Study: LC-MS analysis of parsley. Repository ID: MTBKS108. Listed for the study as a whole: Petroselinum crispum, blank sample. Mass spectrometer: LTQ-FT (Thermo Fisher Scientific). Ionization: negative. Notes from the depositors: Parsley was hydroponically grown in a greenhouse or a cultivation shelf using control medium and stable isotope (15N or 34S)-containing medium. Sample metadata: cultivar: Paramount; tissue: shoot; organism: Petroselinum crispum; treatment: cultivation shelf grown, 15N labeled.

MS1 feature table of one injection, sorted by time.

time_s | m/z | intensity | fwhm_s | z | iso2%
596 | 690.8649 | 2.0e4 | 30 | - | -
598 | 602.8828 | 1.1e5 | 35 | 1 | 54
598 | 562.9552 | 3.6e4 | 43 | - | -
598 | 517.7209 | 3.1e4 | 43 | - | -
598 | 614.7437 | 3.1e4 | 43 | - | -
598 | 959.6908 | 2.8e4 | 44 | - | -
598 | 1120.6285 | 2.7e4 | 39 | - | -
598 | 1124.1282 | 2.7e4 | 39 | - | -
598 | 689.8680 | 2.6e4 | 31 | - | -
598 | 560.3262 | 2.3e4 | 44 | - | -
598 | 1127.6500 | 2.2e4 | 39 | - | -
598 | 1122.3761 | 2.2e4 | 41 | - | -
598 | 732.8407 | 2.1e4 | 20 | 1 | 60
598 | 673.2269 | 2.1e4 | 41 | - | -
598 | 675.7548 | 2.0e4 | 41 | - | -
600 | 288.9365 | 9.9e4 | 41 | 1 | 17
600 | 618.8601 | 6.2e4 | 25 | 1 | 43
600 | 403.9175 | 4.9e4 | 44 | 1 | -
600 | 646.8549 | 3.8e4 | 25 | 1 | 45
600 | 760.8357 | 3.7e4 | 27 | 1 | 57
600 | 561.1998 | 2.8e4 | 43 | - | -
600 | 574.8877 | 2.6e4 | 29 | - | -
600 | 803.8487 | 2.5e4 | 33 | 1 | -
600 | 488.9023 | 2.4e4 | 39 | - | -
600 | 718.8599 | 2.1e4 | 33 | 1 | -
602 | 418.8945 | 5.3e4 | 22 | - | -
602 | 802.8485 | 2.5e4 | 37 | - | -
639 | 364.8696 | 3.5e4 | 16 | - | -
643 | 616.7535 | 1.0e5 | 14 | - | -
643 | 868.6377 | 9.2e4 | 11 | 1 | 64
643 | 784.6761 | 8.8e4 | 14 | - | -
643 | 532.7924 | 7.3e4 | 16 | - | -
643 | 952.5993 | 5.6e4 | 11 | 1 | 96
643 | 448.8310 | 4.9e4 | 16 | - | -
643 | 936.6257 | 4.4e4 | 9 | - | -
643 | 516.8186 | 4.3e4 | 14 | - | -
643 | 686.7384 | 2.8e4 | 9 | - | -
643 | 432.8573 | 2.8e4 | 14 | - | -
643 | 534.7905 | 2.5e4 | 16 | - | -
643 | 636.7238 | 2.4e4 | 14 | - | -
643 | 280.9082 | 2.1e4 | 16 | - | -
646 | 968.5735 | 9.7e4 | 11 | 1 | 81
646 | 700.7144 | 9.4e4 | 14 | 1 | 44
646 | 1052.5361 | 8.0e4 | 9 | 1 | 89
646 | 684.7408 | 6.1e4 | 14 | - | -
646 | 600.7802 | 5.9e4 | 14 | - | -
646 | 768.7024 | 5.8e4 | 14 | 1 | 49
646 | 852.6642 | 5.7e4 | 11 | - | -
646 | 1038.5595 | 4.9e4 | 7 | - | -
646 | 1036.5615 | 4.8e4 | 9 | - | -
646 | 1138.4971 | 4.8e4 | 9 | 1 | -
646 | 786.6744 | 4.8e4 | 14 | - | -
646 | 618.7516 | 4.2e4 | 11 | - | -
646 | 1020.5883 | 4.0e4 | 9 | 1 | 63
646 | 212.9211 | 3.8e4 | 16 | - | -
646 | 1136.4980 | 3.8e4 | 9 | 1 | -
646 | 888.6084 | 3.6e4 | 9 | - | -
646 | 938.6237 | 3.6e4 | 9 | - | -
646 | 854.6626 | 3.5e4 | 11 | - | -
646 | 720.6842 | 3.0e4 | 9 | - | -
646 | 835.6426 | 2.8e4 | 7 | 1 | -
646 | 804.6463 | 2.7e4 | 11 | - | -
646 | 759.6682 | 2.6e4 | 11 | - | -
646 | 1104.5492 | 2.6e4 | 7 | - | -
646 | 972.5706 | 2.5e4 | 9 | - | -
646 | 298.8803 | 2.5e4 | 18 | - | -
646 | 843.6303 | 2.5e4 | 7 | 1 | 33
646 | 675.7061 | 2.5e4 | 7 | - | -
646 | 751.6822 | 2.4e4 | 9 | 1 | -
646 | 1056.5332 | 2.4e4 | 9 | - | -
646 | 793.6629 | 2.4e4 | 9 | 1 | -
646 | 1120.5230 | 2.4e4 | 9 | 1 | 104
646 | 1106.5475 | 2.3e4 | 11 | - | -
646 | 676.7064 | 2.2e4 | 7 | - | -
646 | 927.5917 | 2.1e4 | 7 | 1 | -
648 | 976.5266 | 4.4e4 | 7 | - | -
650 | 964.5113 | 2.3e4 | 14 | - | -
652 | 560.6788 | 8.4e4 | 14 | - | -
652 | 986.4433 | 3.1e4 | 10 | - | -
654 | 574.6853 | 7.2e4 | 8 | - | -
654 | 316.8444 | 7.1e4 | 8 | - | -
654 | 490.7237 | 6.3e4 | 10 | - | -
654 | 626.6461 | 6.1e4 | 8 | - | -
654 | 400.8058 | 5.9e4 | 10 | - | -
654 | 264.8827 | 5.6e4 | 14 | - | -
654 | 696.6013 | 5.5e4 | 8 | - | -
654 | 438.7617 | 5.4e4 | 10 | - | -
654 | 542.6853 | 5.0e4 | 8 | - | -
654 | 818.5193 | 4.9e4 | 10 | - | -
654 | 612.6407 | 4.8e4 | 10 | - | -
654 | 664.6022 | 4.8e4 | 8 | - | -
654 | 734.5569 | 4.3e4 | 10 | - | -
654 | 820.5165 | 4.3e4 | 10 | - | -
654 | 902.4808 | 3.9e4 | 10 | - | -
654 | 348.8440 | 3.8e4 | 14 | - | -
654 | 452.7678 | 3.7e4 | 8 | - | -
654 | 354.8003 | 3.4e4 | 10 | - | -
654 | 824.4745 | 3.2e4 | 8 | - | -
654 | 786.5190 | 3.1e4 | 8 | - | -
654 | 698.5987 | 3.0e4 | 8 | - | -
654 | 826.4717 | 2.8e4 | 8 | - | -
654 | 614.6384 | 2.6e4 | 10 | - | -
654 | 994.3974 | 2.5e4 | 8 | - | -
654 | 736.5552 | 2.3e4 | 8 | - | -
654 | 658.6455 | 2.3e4 | 10 | - | -
654 | 702.5577 | 2.3e4 | 8 | - | -
654 | 614.1442 | 2.2e4 | 18 | - | -
654 | 690.9071 | 2.0e4 | 23 | - | -
654 | 180.9210 | 2.0e4 | 13 | - | -
657 | 644.6401 | 8.9e4 | 14 | - | -
657 | 522.7233 | 5.4e4 | 10 | - | -
657 | 302.8385 | 4.0e4 | 16 | - | -
657 | 562.6772 | 3.3e4 | 10 | - | -
657 | 988.4396 | 2.9e4 | 10 | - | -
657 | 476.7174 | 2.9e4 | 10 | - | -
657 | 904.4782 | 2.8e4 | 10 | - | -
657 | 576.6829 | 2.4e4 | 8 | - | -
657 | 1072.4025 | 2.2e4 | 10 | - | -
659 | 386.7998 | 9.3e4 | 16 | - | -
659 | 470.7612 | 8.6e4 | 18 | - | -
659 | 812.5630 | 7.4e4 | 14 | - | -
659 | 728.6008 | 7.2e4 | 14 | 1 | 71
659 | 640.6816 | 6.7e4 | 11 | - | -
659 | 814.5603 | 5.4e4 | 14 | - | -
659 | 646.6378 | 4.7e4 | 14 | - | -
659 | 980.4872 | 4.1e4 | 10 | - | -
659 | 898.5220 | 3.9e4 | 14 | - | -
659 | 896.5240 | 3.7e4 | 16 | - | -
659 | 982.4839 | 3.4e4 | 8 | - | -
659 | 472.7595 | 3.2e4 | 18 | - | -
659 | 880.5503 | 2.8e4 | 12 | - | -
659 | 882.5478 | 2.6e4 | 14 | - | -
659 | 628.6662 | 2.4e4 | 14 | - | -
661 | 722.6443 | 1.1e5 | 9 | - | -
661 | 806.6067 | 1.0e5 | 9 | - | -
661 | 808.6046 | 9.0e4 | 7 | - | -
661 | 556.7209 | 6.6e4 | 11 | - | -
661 | 724.6425 | 6.6e4 | 9 | - | -
661 | 622.7098 | 4.3e4 | 7 | - | -
661 | 1144.4524 | 4.0e4 | 9 | - | -
661 | 874.5942 | 3.9e4 | 13 | - | -
661 | 706.6710 | 3.5e4 | 11 | - | -
661 | 790.6320 | 3.5e4 | 9 | - | -
661 | 1066.4463 | 3.1e4 | 14 | - | -
661 | 876.5918 | 2.7e4 | 7 | - | -
661 | 538.7485 | 2.6e4 | 16 | - | -
661 | 606.7361 | 2.5e4 | 16 | - | -
661 | 1064.4488 | 2.4e4 | 8 | - | -
661 | 774.6583 | 2.3e4 | 9 | - | -
661 | 942.5812 | 2.3e4 | 9 | - | -
661 | 1042.5195 | 2.0e4 | 14 | - | -
662 | 890.5679 | 7.7e4 | 11 | - | -
662 | 974.5297 | 6.6e4 | 11 | - | -
662 | 892.5651 | 5.1e4 | 11 | - | -
662 | 1142.4530 | 3.8e4 | 13 | - | -
662 | 1226.4133 | 2.8e4 | 9 | - | -
662 | 690.6970 | 2.7e4 | 7 | - | -
662 | 960.5516 | 2.3e4 | 11 | - | -
662 | 1110.5050 | 2.3e4 | 9 | - | -
662 | 345.4679 | 2.2e4 | 18 | - | -
664 | 532.7922 | 6.3e4 | 16 | - | -
664 | 600.7797 | 5.2e4 | 16 | - | -
664 | 888.6065 | 4.2e4 | 14 | - | -
666 | 616.7535 | 7.4e4 | 14 | - | -
666 | 952.5987 | 6.0e4 | 12 | 1 | 82
666 | 936.6251 | 4.5e4 | 14 | - | -
666 | 448.8310 | 4.1e4 | 18 | - | -
666 | 333.0589 | 3.7e4 | 10 | - | -
666 | 618.7512 | 3.7e4 | 14 | - | -
666 | 1136.4977 | 3.6e4 | 12 | 1 | -
666 | 584.9431 | 3.4e4 | 8 | - | -
666 | 843.6297 | 2.9e4 | 12 | - | -
666 | 364.8695 | 2.7e4 | 18 | - | -
666 | 827.6555 | 2.4e4 | 10 | - | -
666 | 534.7903 | 2.2e4 | 16 | - | -
668 | 700.7141 | 7.7e4 | 14 | 1 | 60
668 | 868.6372 | 6.7e4 | 14 | 1 | 81
668 | 884.7064 | 6.5e4 | 13 | - | -
668 | 852.6638 | 6.3e4 | 14 | - | -
668 | 594.8674 | 5.6e4 | 10 | - | -
668 | 768.7015 | 5.2e4 | 14 | - | -
668 | 510.9063 | 5.2e4 | 10 | - | -
668 | 516.8184 | 5.0e4 | 14 | - | -
668 | 786.6740 | 4.7e4 | 14 | - | -
668 | 1138.4958 | 4.6e4 | 10 | - | -
668 | 1036.5613 | 3.9e4 | 14 | - | -
668 | 1020.5866 | 3.6e4 | 12 | - | -
668 | 1122.5209 | 3.5e4 | 12 | - | -
668 | 1038.5581 | 3.5e4 | 10 | - | -
668 | 972.5695 | 3.4e4 | 14 | - | -
668 | 886.7050 | 3.4e4 | 10 | - | -
668 | 1052.6308 | 3.3e4 | 10 | - | -
668 | 752.8658 | 3.3e4 | 8 | - | -
668 | 426.9452 | 3.2e4 | 13 | - | -
668 | 1022.5858 | 3.2e4 | 12 | - | -
668 | 802.7437 | 3.1e4 | 10 | - | -
668 | 759.6682 | 3.1e4 | 12 | - | -
668 | 770.6989 | 3.1e4 | 14 | - | -
668 | 716.7840 | 3.0e4 | 10 | - | -
668 | 970.6683 | 2.9e4 | 8 | - | -
